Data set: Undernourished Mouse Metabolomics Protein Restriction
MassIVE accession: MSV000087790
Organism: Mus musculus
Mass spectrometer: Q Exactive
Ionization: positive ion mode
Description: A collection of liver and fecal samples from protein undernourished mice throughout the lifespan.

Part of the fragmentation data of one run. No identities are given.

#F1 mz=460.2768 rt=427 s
strong (>30%): 119.087
medium (5-30%): 135.083 107.087
weak (<5%): 69.035 91.056 415.216 130.052 133.067 281.143 83.050

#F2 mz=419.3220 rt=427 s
strong (>30%): 71.087 149.026 85.102 57.071
medium (5-30%): 127.150 187.824 286.741
weak (<5%): 241.799

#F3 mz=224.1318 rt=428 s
strong (>30%): 224.132 93.071 113.965 165.057 141.961
medium (5-30%): 79.055 91.056 159.972 121.067 58.066

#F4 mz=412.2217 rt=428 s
strong (>30%): 122.029 164.040
medium (5-30%): 105.071 76.023 91.056 130.052 189.167 119.087 118.034 67.055

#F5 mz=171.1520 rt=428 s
strong (>30%): 72.046 89.072 171.152
medium (5-30%): 83.087 55.055 113.109
weak (<5%): 154.137 100.114 85.077 59.062

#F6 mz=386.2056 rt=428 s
strong (>30%): 130.052 84.046
medium (5-30%): 223.173 56.051 113.061
weak (<5%): 107.088 239.149 89.099 176.957 67.055

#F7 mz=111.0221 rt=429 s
strong (>30%): 70.066 88.006
medium (5-30%): 97.011 79.000 83.062 68.051 69.046 87.005 94.067
weak (<5%): 71.074

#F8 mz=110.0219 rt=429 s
strong (>30%): 87.005 78.000
medium (5-30%): 69.046 68.051 72.938
weak (<5%): 96.011 90.949 93.046 83.061

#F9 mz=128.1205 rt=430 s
strong (>30%): 111.094 70.066
medium (5-30%): 85.077 82.066 86.062 58.066 128.120
weak (<5%): 59.062 100.088 68.051

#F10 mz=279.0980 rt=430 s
strong (>30%): 149.026 279.098 219.060
medium (5-30%): 201.050 57.071
weak (<5%): 173.055 108.046 67.055 189.939

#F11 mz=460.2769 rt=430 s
strong (>30%): 119.088
medium (5-30%): 135.083 107.087
weak (<5%): 69.035 91.056 415.216 281.142 83.051 130.052 129.057

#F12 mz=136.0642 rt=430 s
strong (>30%): 136.064
medium (5-30%): 118.067 91.056 119.037
weak (<5%): 95.062 83.927 109.078 80.874 81.115

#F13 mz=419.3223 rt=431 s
strong (>30%): 71.087 149.026 57.071 85.102
medium (5-30%): 262.320 340.895
weak (<5%): 53.060

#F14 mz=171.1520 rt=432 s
strong (>30%): 72.046 89.072 171.152
medium (5-30%): 83.087 55.055
weak (<5%): 100.113 64.025 127.075 103.039 51.970

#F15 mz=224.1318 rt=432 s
strong (>30%): 224.131 93.071 113.965 165.057 141.961
medium (5-30%): 79.055 121.067 91.056 159.972 97.970

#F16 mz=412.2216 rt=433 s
strong (>30%): 122.029 164.040
medium (5-30%): 76.023 91.056 130.052 133.104 119.087 67.055 118.034 189.168

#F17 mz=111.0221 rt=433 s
strong (>30%): 88.006 70.066 97.011
medium (5-30%): 94.067 68.051 79.000 83.062
weak (<5%): 96.069 69.046 56.051

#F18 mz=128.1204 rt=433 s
strong (>30%): 111.093 70.066
medium (5-30%): 85.077 82.067 58.066 128.120 86.061 59.062
weak (<5%): 68.051 100.088

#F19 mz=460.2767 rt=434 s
strong (>30%): 119.087
medium (5-30%): 135.083 107.087 69.035
weak (<5%): 91.056 130.052 415.218 281.142 111.046 83.051

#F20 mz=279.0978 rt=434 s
strong (>30%): 149.026 279.098 219.060 201.050
medium (5-30%): 57.071 173.054
weak (<5%): 123.119 146.924 85.092 109.103

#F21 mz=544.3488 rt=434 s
strong (>30%): 104.109 184.076 86.098
medium (5-30%): 125.002 60.082 252.163 423.229 406.440 68.026 144.021

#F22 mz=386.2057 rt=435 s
strong (>30%): 130.052 84.046
medium (5-30%): 56.051 223.173
weak (<5%): 109.103

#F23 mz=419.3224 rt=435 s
strong (>30%): 71.087 149.026 85.103 57.071
medium (5-30%): 127.150
weak (<5%): 410.699 287.072 180.792 78.888 121.031

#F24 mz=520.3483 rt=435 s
strong (>30%): 104.109 184.076 86.098
medium (5-30%): 125.002 60.082 520.348
weak (<5%): 502.336 67.056 385.998 71.074

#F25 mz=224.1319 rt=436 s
strong (>30%): 224.132 93.071 113.966
medium (5-30%): 165.057 141.961 91.056 79.056 121.067 159.972 58.066

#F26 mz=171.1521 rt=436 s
strong (>30%): 72.046 89.072 171.152
medium (5-30%): 83.087 55.055
weak (<5%): 100.113 169.041 111.093 87.967

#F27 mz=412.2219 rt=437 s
strong (>30%): 122.029 164.040 76.023
medium (5-30%): 91.056 105.072 119.087 189.167 133.103 79.055 130.052

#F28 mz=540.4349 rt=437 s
strong (>30%): 165.094
medium (5-30%): 205.126 81.071 441.341 95.087 109.103 149.098 69.071 107.087 203.109

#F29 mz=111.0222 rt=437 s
strong (>30%): 70.066 88.006
medium (5-30%): 97.011 94.066 68.051 93.046 96.070 79.000 83.062 89.003

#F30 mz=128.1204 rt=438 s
strong (>30%): 111.093 70.066
medium (5-30%): 85.077 58.066 82.066 86.061 128.120 59.062
weak (<5%): 68.051 100.077

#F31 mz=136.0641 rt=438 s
strong (>30%): 136.064
medium (5-30%): 91.056 118.067
weak (<5%): 119.037 95.062 119.051 80.112

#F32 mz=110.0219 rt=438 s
strong (>30%): 87.005 78.000
medium (5-30%): 69.046
weak (<5%): 72.938 68.051 83.062 96.011 106.917 105.143 88.006

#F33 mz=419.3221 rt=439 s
strong (>30%): 71.087 149.026 85.102 57.071
medium (5-30%): 382.438
weak (<5%): 248.969 404.310 199.831 55.943

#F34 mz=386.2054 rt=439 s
strong (>30%): 130.052 84.046
medium (5-30%): 56.051 223.173
weak (<5%): 265.152 214.955 54.029

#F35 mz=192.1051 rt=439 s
strong (>30%): 146.099 120.083
medium (5-30%): 105.072 192.105 129.072 118.067 103.056 131.051 79.056 91.056

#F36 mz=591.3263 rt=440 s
strong (>30%): 301.159 180.105 303.175
medium (5-30%): 299.146 466.241 273.163 124.078 494.915 299.898 203.822

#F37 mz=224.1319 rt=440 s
strong (>30%): 224.132 93.071 113.966 141.961 165.057
medium (5-30%): 159.972 79.056 121.067 91.056 58.066

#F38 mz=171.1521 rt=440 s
strong (>30%): 72.046 89.072 171.152
medium (5-30%): 83.087 55.055
weak (<5%): 100.114 106.956

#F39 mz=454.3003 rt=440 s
strong (>30%): 313.278
medium (5-30%): 57.071 71.087 95.087 85.102 57.035 81.071 67.055 69.071 83.087

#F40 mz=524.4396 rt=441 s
strong (>30%): 165.094
medium (5-30%): 425.347 81.071 95.087 443.358 109.103 205.125 69.071 137.098 123.119

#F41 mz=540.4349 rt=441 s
strong (>30%): 165.094
medium (5-30%): 81.071 441.343 109.103 137.098 203.110 205.125 69.071 149.099 438.194

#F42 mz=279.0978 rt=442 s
strong (>30%): 149.026 279.098 219.061
medium (5-30%): 201.050 173.055 57.071
weak (<5%): 139.832 166.996 64.075 199.959

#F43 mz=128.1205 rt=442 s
strong (>30%): 111.093 70.066
medium (5-30%): 82.066 85.077 58.066 86.061 128.120
weak (<5%): 100.088 55.055 59.062

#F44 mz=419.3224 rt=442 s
strong (>30%): 71.087 149.026 85.103 57.071
medium (5-30%): 127.150
weak (<5%): 147.930 402.396

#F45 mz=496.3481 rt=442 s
strong (>30%): 184.076 86.098
medium (5-30%): 125.002 60.082
weak (<5%): 104.109 98.986 165.094 496.347 71.074 81.071

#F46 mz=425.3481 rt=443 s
strong (>30%): 165.094
medium (5-30%): 81.071 109.103 95.087 69.071 67.056 425.347 123.119 137.098 366.659

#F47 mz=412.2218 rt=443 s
strong (>30%): 122.029 164.040
medium (5-30%): 76.023 119.087 105.072 91.056 118.034 189.167 147.119 67.055

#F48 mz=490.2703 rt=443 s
strong (>30%): 122.029 164.040
medium (5-30%): 76.023 91.056 79.056 117.072 130.052 67.055 93.071 105.072

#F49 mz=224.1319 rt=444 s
strong (>30%): 224.132 93.071 113.966 141.961 165.057 159.972
medium (5-30%): 79.055 97.970 91.056 121.067

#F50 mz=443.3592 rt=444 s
strong (>30%): 165.094
medium (5-30%): 81.071 69.071 95.087 109.103 67.055 149.098 55.055 205.125 111.119

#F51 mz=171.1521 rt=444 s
strong (>30%): 72.046 89.072 171.152
medium (5-30%): 83.087 55.055
weak (<5%): 100.113 92.969 79.912 107.951 74.003

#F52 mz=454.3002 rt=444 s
strong (>30%): 313.278 57.071
medium (5-30%): 62.061 71.087 81.071 95.087 85.103 57.035 67.055 69.071

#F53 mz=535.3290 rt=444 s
strong (>30%): 122.029 164.040
medium (5-30%): 76.023 130.052 117.072 79.056 91.056 129.072 67.055 93.071

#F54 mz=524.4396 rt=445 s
strong (>30%): 165.094 425.349
medium (5-30%): 81.071 69.071 109.103 95.087 443.358 205.124 123.119 137.135

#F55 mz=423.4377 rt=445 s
strong (>30%): 84.082 423.437 58.066
medium (5-30%): 123.119 81.071 284.300 406.407
weak (<5%): 102.067 218.086 62.994

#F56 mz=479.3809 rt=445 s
strong (>30%): 165.094
medium (5-30%): 81.071 69.071 95.087 205.125 425.349 109.103 67.055 123.119 137.099

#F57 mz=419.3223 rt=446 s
strong (>30%): 71.087 149.026 57.071 85.103
medium (5-30%): 197.084 127.150
weak (<5%): 167.036 232.292 52.919

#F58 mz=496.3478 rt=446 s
strong (>30%): 184.076 86.098
medium (5-30%): 125.002 165.094 60.082
weak (<5%): 104.109 81.071 98.986 376.386 344.743

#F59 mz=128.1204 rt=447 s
strong (>30%): 111.093 70.066
medium (5-30%): 82.066 85.077 58.066 128.120 86.061 59.062
weak (<5%): 100.077 68.051

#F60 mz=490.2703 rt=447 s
strong (>30%): 122.029 164.040 76.023
medium (5-30%): 91.056 130.052 79.056 117.072 67.055 105.072 129.072

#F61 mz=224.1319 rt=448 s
strong (>30%): 224.132 93.071 113.966 141.961
medium (5-30%): 165.057 159.972 79.055 91.056 121.067 97.970

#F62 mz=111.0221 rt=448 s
strong (>30%): 88.006 70.066
medium (5-30%): 97.011 83.062 87.005 94.066 93.046 69.046 79.000
weak (<5%): 56.050

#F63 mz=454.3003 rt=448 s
strong (>30%): 313.278 62.061
medium (5-30%): 57.071 71.087 95.087 282.283 85.102 81.071 393.246 155.013

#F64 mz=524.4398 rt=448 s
strong (>30%): 165.094 425.349
medium (5-30%): 81.071 443.360 95.087 205.126 69.071 109.103 137.135 177.093

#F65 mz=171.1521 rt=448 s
strong (>30%): 72.046 89.072 171.152
medium (5-30%): 55.055 83.087
weak (<5%): 154.136 113.110 111.094 60.025 136.048

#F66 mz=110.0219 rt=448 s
strong (>30%): 87.005 78.000
medium (5-30%): 69.046 68.051
weak (<5%): 72.938 83.062 96.011 75.888 93.047

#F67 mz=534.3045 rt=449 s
strong (>30%): 104.109
medium (5-30%): 86.098 475.228 60.082
weak (<5%): 534.307 507.906 380.831 393.186 300.300 86.093

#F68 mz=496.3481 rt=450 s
strong (>30%): 104.109 184.076 86.098
medium (5-30%): 125.002 60.082 496.347 478.335
weak (<5%): 71.074 57.071 98.986

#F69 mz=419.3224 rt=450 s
strong (>30%): 71.087 149.026 85.103 57.071
medium (5-30%): 127.150
weak (<5%): 95.953 304.721 154.824

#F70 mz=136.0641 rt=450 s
strong (>30%): 136.064
medium (5-30%): 91.056 118.067 119.037
weak (<5%): 119.051 109.078 95.062 94.042 94.067

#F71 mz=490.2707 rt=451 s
strong (>30%): 122.029 164.040
medium (5-30%): 91.056 130.052 76.023 117.072 79.056 129.072 105.072 118.034

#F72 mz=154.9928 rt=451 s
strong (>30%): 72.082 114.105 112.089 98.073 72.938 113.966 109.078
medium (5-30%): 55.055 97.078 131.976

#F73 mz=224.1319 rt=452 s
strong (>30%): 224.132 113.966 93.071 141.961 159.972 165.057
medium (5-30%): 97.970 79.055 91.056 121.067

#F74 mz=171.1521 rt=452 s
strong (>30%): 89.072 72.046 171.152
medium (5-30%): 83.087 55.055
weak (<5%): 100.114 105.088

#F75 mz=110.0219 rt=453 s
strong (>30%): 87.005 78.000
medium (5-30%): 72.938
weak (<5%): 96.011 90.949 93.005 95.899 63.955

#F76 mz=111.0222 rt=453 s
strong (>30%): 88.006
medium (5-30%): 97.011 70.066 87.005 79.000 83.062 93.046

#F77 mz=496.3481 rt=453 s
strong (>30%): 104.109 184.076 86.098
medium (5-30%): 125.002 60.082 496.347 478.336
weak (<5%): 71.074 57.071 98.986

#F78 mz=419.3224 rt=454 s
strong (>30%): 71.087 149.026 57.071 85.102
medium (5-30%): 209.962 128.169 85.944
weak (<5%): 167.808 152.839 131.891

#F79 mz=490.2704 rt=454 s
strong (>30%): 122.029 164.040
medium (5-30%): 91.056 76.023 67.055 130.052 79.055 105.071 117.072 93.072

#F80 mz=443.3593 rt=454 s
strong (>30%): 165.094
medium (5-30%): 81.071 69.071 95.087 205.125 161.151 137.098 109.103 67.055 83.086

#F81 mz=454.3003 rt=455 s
strong (>30%): 313.278 62.061 57.071
medium (5-30%): 71.087 95.087 282.283 85.103 81.071 109.103 393.247

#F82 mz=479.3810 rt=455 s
strong (>30%): 165.094
medium (5-30%): 81.071 95.087 69.071 137.098 67.055 109.103 205.125 425.344 149.098

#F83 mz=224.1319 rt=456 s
strong (>30%): 224.132 113.966 93.071 141.961 159.972 165.057 97.970
medium (5-30%): 79.055 91.056 121.067

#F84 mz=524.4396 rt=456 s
strong (>30%): 165.094
medium (5-30%): 81.071 425.348 443.359 69.071 95.087 109.103 205.126 83.087 149.097

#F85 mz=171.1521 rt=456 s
strong (>30%): 72.046 89.072 171.152
medium (5-30%): 55.055 83.087 100.114
weak (<5%): 96.118 81.048

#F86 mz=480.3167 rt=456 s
strong (>30%): 339.294 165.094 62.061 81.071 69.071 95.087
medium (5-30%): 55.055 67.055 83.087 109.103

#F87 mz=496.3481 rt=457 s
strong (>30%): 104.109 184.076 86.098
medium (5-30%): 125.002 60.082 496.348 478.337
weak (<5%): 71.074 98.986 57.071

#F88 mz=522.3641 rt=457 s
strong (>30%): 104.109 184.076 86.098
medium (5-30%): 125.002 60.082 522.361 71.074
weak (<5%): 504.352 95.087 165.094

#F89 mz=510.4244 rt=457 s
strong (>30%): 151.078 191.109
medium (5-30%): 205.126 177.094 429.342 81.071 95.087 411.334 165.094 109.095

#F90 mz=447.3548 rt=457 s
strong (>30%): 151.078 191.110 177.094
medium (5-30%): 205.125 81.071 95.087 167.073 135.082 67.055 123.083

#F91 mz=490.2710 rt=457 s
strong (>30%): 122.029 164.040 76.023
medium (5-30%): 91.056 79.055 131.088 67.055 105.072 130.052 129.072

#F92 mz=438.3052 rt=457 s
strong (>30%): 266.288 284.299 420.294 438.304 84.082
medium (5-30%): 55.055 98.986 155.013 69.071 56.051

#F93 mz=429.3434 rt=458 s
strong (>30%): 151.078 177.094 191.110 205.126
medium (5-30%): 95.087 81.071 135.083 85.030 123.083 149.098

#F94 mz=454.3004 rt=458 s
strong (>30%): 313.279
medium (5-30%): 62.061 57.071 71.087 81.071 57.035 85.103 282.285 95.087 98.986

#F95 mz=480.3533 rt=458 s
strong (>30%): 104.109 86.098 480.352 125.002
medium (5-30%): 184.076 60.082 71.074 181.029 339.295 98.986

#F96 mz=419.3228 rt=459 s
strong (>30%): 71.087 149.026 85.103 57.071
medium (5-30%): 127.150
weak (<5%): 345.955 167.036 278.324 121.098

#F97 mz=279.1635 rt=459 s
strong (>30%): 149.026
medium (5-30%): 219.060 201.050 121.030
weak (<5%): 57.071 173.054 209.060 117.883 130.107 95.051

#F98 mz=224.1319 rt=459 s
strong (>30%): 113.966 224.132 93.071 141.961 159.972 165.057
medium (5-30%): 97.970 79.055 121.067 91.056

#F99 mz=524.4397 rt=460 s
strong (>30%): 165.093
medium (5-30%): 81.071 425.346 95.087 104.108 69.071 184.076 205.125 109.103 86.098

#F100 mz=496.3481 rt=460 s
strong (>30%): 104.109 184.076 86.098
medium (5-30%): 125.002 60.082 496.348
weak (<5%): 71.074 478.338 98.986 57.071
